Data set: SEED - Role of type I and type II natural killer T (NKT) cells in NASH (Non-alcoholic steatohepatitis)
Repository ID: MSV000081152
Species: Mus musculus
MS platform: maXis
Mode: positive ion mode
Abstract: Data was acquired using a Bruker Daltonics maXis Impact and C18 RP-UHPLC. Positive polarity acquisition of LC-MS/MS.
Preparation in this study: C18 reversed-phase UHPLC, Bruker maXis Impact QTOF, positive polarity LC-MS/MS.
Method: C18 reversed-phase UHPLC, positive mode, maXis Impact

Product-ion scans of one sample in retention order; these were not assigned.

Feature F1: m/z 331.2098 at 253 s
peak_mz | relative abundance
---: | ---:
331.2090 | 100.0
329.1939 | 13.6
260.9138 | 2.8

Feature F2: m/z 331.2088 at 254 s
peak_mz | relative abundance
---: | ---:
331.2083 | 100.0
329.1957 | 14.9
281.8955 | 3.2
263.8825 | 3.6

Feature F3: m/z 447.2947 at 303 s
peak_mz | relative abundance
---: | ---:
447.2919 | 100.0
445.2771 | 64.8
368.8859 | 4.3
262.9193 | 4.4

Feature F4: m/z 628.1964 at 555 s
peak_mz | relative abundance
---: | ---:
429.0891 | 10.7
373.0906 | 7.9
372.1013 | 9.9
371.0998 | 24.7
361.0257 | 3.8
360.0272 | 11.4
359.0279 | 21.7
358.0627 | 4.5
357.0651 | 17.0
356.0705 | 29.0
355.0696 | 100.0
341.0175 | 6.1
303.0175 | 4.2
301.0587 | 8.6
300.0644 | 8.6
299.0612 | 46.9
297.0811 | 13.0
286.0093 | 6.2
285.0096 | 26.8
281.0504 | 15.5
266.9978 | 6.6
225.0433 | 20.2
224.0630 | 9.9
223.0631 | 56.7
167.0541 | 7.1
149.0457 | 7.4
91.0580 | 5.6
73.0472 | 5.0

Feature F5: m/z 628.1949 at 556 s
peak_mz | relative abundance
---: | ---:
430.0881 | 5.2
429.0892 | 8.7
373.0959 | 9.1
372.1032 | 4.7
371.1016 | 26.0
361.0309 | 6.5
360.0273 | 8.3
359.0265 | 26.8
357.0688 | 20.3
356.0705 | 39.1
355.0693 | 100.0
341.0221 | 5.4
303.0201 | 5.8
301.0605 | 7.5
300.0629 | 17.1
299.0617 | 56.3
287.0063 | 4.9
286.0116 | 10.4
285.0090 | 34.5
281.0486 | 10.8
267.0007 | 8.7
225.0422 | 26.1
224.0643 | 11.6
223.0637 | 62.6
167.0557 | 7.4
149.0434 | 4.6
91.0589 | 7.4
73.0490 | 8.7

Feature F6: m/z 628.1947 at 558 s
peak_mz | relative abundance
---: | ---:
429.0870 | 14.1
373.0969 | 5.2
372.1000 | 5.2
371.1021 | 18.8
361.0299 | 5.3
360.0279 | 6.8
359.0290 | 30.3
357.0673 | 18.3
356.0706 | 28.4
355.0700 | 100.0
341.0152 | 3.8
303.0183 | 3.5
301.0586 | 8.0
300.0629 | 9.5
299.0605 | 47.3
298.0845 | 4.0
297.0814 | 7.4
287.0056 | 6.7
286.0078 | 11.8
285.0096 | 29.7
281.0501 | 11.1
226.0445 | 3.8
225.0430 | 20.8
224.0645 | 9.9
223.0630 | 53.8
167.0565 | 9.1
149.0457 | 3.6
73.0476 | 6.1

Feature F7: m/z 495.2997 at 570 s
peak_mz | relative abundance
---: | ---:
495.3029 | 100.0
158.9645 | 4.4

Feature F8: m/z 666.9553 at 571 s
peak_mz | relative abundance
---: | ---:
646.9252 | 46.1
203.1291 | 42.2
87.0462 | 100.0

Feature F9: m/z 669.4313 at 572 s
peak_mz | relative abundance
---: | ---:
669.4318 | 100.0
647.4344 | 4.3
646.4351 | 7.8
203.1288 | 4.5
87.0446 | 13.0

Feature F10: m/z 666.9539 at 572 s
peak_mz | relative abundance
---: | ---:
646.9317 | 45.2
646.4309 | 38.8
203.1277 | 31.0
87.0465 | 100.0

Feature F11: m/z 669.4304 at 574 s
peak_mz | relative abundance
---: | ---:
669.4307 | 100.0
646.9320 | 7.2
145.0830 | 4.3
87.0446 | 17.1

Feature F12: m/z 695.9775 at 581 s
peak_mz | relative abundance
---: | ---:
203.1262 | 33.5
200.1236 | 25.7
175.1338 | 35.7
87.0447 | 100.0

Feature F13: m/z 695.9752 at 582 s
peak_mz | relative abundance
---: | ---:
675.9454 | 26.5
203.1306 | 30.6
117.0901 | 28.4
87.0456 | 100.0

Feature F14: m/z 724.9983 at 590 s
peak_mz | relative abundance
---: | ---:
704.9819 | 17.7
704.4722 | 37.9
496.3318 | 15.7
377.2558 | 19.8
261.1719 | 23.8
203.1268 | 43.3
87.0456 | 100.0

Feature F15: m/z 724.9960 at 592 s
peak_mz | relative abundance
---: | ---:
704.9686 | 22.2
704.4819 | 19.9
447.2875 | 27.0
261.1708 | 26.0
203.1268 | 34.8
175.1334 | 28.5
117.0915 | 34.0
87.0434 | 100.0

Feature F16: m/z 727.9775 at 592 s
peak_mz | relative abundance
---: | ---:
727.9755 | 100.0
726.1689 | 12.2
725.8320 | 26.0
725.4931 | 24.7
725.1527 | 9.6
724.8136 | 9.3
704.9854 | 3.7
203.1262 | 3.9
87.0442 | 19.2
81.0302 | 3.6

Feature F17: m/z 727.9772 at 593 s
peak_mz | relative abundance
---: | ---:
727.9738 | 100.0
726.1699 | 24.6
725.8342 | 38.9
725.5009 | 39.0
725.1553 | 8.6
704.9838 | 4.4
704.4658 | 9.2
533.3145 | 4.8
203.1269 | 8.0
87.0452 | 27.0

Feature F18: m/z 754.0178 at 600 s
peak_mz | relative abundance
---: | ---:
733.5056 | 15.6
341.1979 | 18.3
203.1283 | 35.0
145.0877 | 22.8
87.0452 | 100.0

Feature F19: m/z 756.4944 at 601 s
peak_mz | relative abundance
---: | ---:
756.4932 | 100.0
734.0096 | 2.4
733.4821 | 3.3
417.2423 | 3.0
229.1358 | 2.5
203.1291 | 4.6
87.0453 | 27.8

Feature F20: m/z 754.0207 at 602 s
peak_mz | relative abundance
---: | ---:
733.4913 | 22.2
203.1297 | 47.4
200.1220 | 16.8
117.0908 | 17.5
87.0453 | 100.0

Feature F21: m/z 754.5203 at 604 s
peak_mz | relative abundance
---: | ---:
203.1294 | 37.9
87.0455 | 100.0

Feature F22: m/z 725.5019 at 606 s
peak_mz | relative abundance
---: | ---:
725.4991 | 100.0
679.4578 | 14.3
621.4159 | 12.1
612.4166 | 6.8
563.3759 | 15.8
554.3640 | 12.4
525.3497 | 6.6
505.3376 | 15.0
496.3272 | 7.5
467.8085 | 6.6
467.3091 | 15.1
447.2909 | 15.1
438.7860 | 9.2
438.2892 | 14.1
409.7740 | 10.7
409.2646 | 11.8
389.2527 | 13.1
380.7395 | 6.8
371.2358 | 7.5
351.2249 | 7.1
233.1738 | 7.1
215.1452 | 7.9
175.1334 | 13.8
158.9658 | 6.8
157.1262 | 6.8
117.0916 | 15.1
87.0456 | 14.6
81.0345 | 11.1

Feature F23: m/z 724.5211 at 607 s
peak_mz | relative abundance
---: | ---:
690.9694 | 34.8
679.4629 | 56.1
621.4135 | 36.6
563.3740 | 100.0
554.3745 | 43.9
525.3533 | 66.5
505.3269 | 55.7
496.8351 | 35.3
496.3348 | 38.9
448.2939 | 43.4
447.2944 | 82.4
438.7943 | 38.5
438.2803 | 42.5
409.7649 | 39.4
409.2661 | 49.8
390.2578 | 34.8
389.2487 | 37.1
371.2459 | 39.8
342.7216 | 43.9
331.2093 | 38.0
313.1964 | 51.6
203.1303 | 43.9
175.1343 | 65.1
157.1064 | 35.7
117.0911 | 68.8
87.0471 | 57.9

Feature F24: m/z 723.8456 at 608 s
peak_mz | relative abundance
---: | ---:
680.4675 | 33.7
679.4601 | 29.7
622.4197 | 28.3
621.4200 | 32.0
583.3835 | 39.7
563.3717 | 81.0
554.3740 | 40.7
545.3783 | 26.7
525.3514 | 55.0
505.3405 | 85.4
496.3307 | 47.0
467.3198 | 26.7
448.2948 | 43.3
447.2910 | 78.7
438.7955 | 44.7
438.2932 | 100.0
409.2668 | 40.0
389.2544 | 61.7
380.2463 | 44.7
342.2282 | 27.7
313.2005 | 29.3
186.1243 | 27.7
175.1327 | 43.0
157.1221 | 30.3
118.0944 | 28.3
117.0906 | 37.3
99.0830 | 25.3
87.0453 | 35.7

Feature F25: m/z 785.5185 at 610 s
peak_mz | relative abundance
---: | ---:
785.5159 | 100.0
725.8271 | 2.4
226.9510 | 3.1
203.1277 | 9.2
200.1223 | 3.6
145.0837 | 2.8
87.0451 | 12.8
81.0330 | 3.3

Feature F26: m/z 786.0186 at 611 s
peak_mz | relative abundance
---: | ---:
786.0189 | 100.0
783.5256 | 4.1
762.5212 | 5.5
261.1710 | 2.7
203.1242 | 4.6
200.1216 | 4.6
145.0865 | 3.1
87.0456 | 15.6

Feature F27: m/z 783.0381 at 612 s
peak_mz | relative abundance
---: | ---:
781.1914 | 35.5
762.5079 | 22.9
725.8259 | 22.4
475.2864 | 26.6
417.2432 | 20.6
284.8145 | 20.8
203.1283 | 38.8
87.0464 | 100.0

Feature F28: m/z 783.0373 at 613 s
peak_mz | relative abundance
---: | ---:
783.0393 | 25.0
781.1957 | 79.0
763.0260 | 25.2
725.8307 | 20.2
361.0210 | 19.7
357.0680 | 24.5
356.0717 | 44.2
355.0741 | 21.2
261.1717 | 21.5
203.1273 | 57.0
175.1318 | 19.0
157.1225 | 22.0
145.0877 | 36.2
87.0456 | 100.0

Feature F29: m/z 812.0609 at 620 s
peak_mz | relative abundance
---: | ---:
261.1688 | 17.7
229.1417 | 11.2
203.1285 | 17.5
145.0859 | 13.3
117.0918 | 11.4
87.0459 | 100.0

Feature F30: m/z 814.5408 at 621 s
peak_mz | relative abundance
---: | ---:
814.5395 | 100.0
812.0578 | 3.1
791.5338 | 2.6
649.4182 | 2.5
475.2824 | 3.1
417.2486 | 2.6
261.1723 | 4.0
203.1268 | 5.1
200.1221 | 6.4
145.0838 | 2.6
87.0447 | 14.3
81.0321 | 2.5
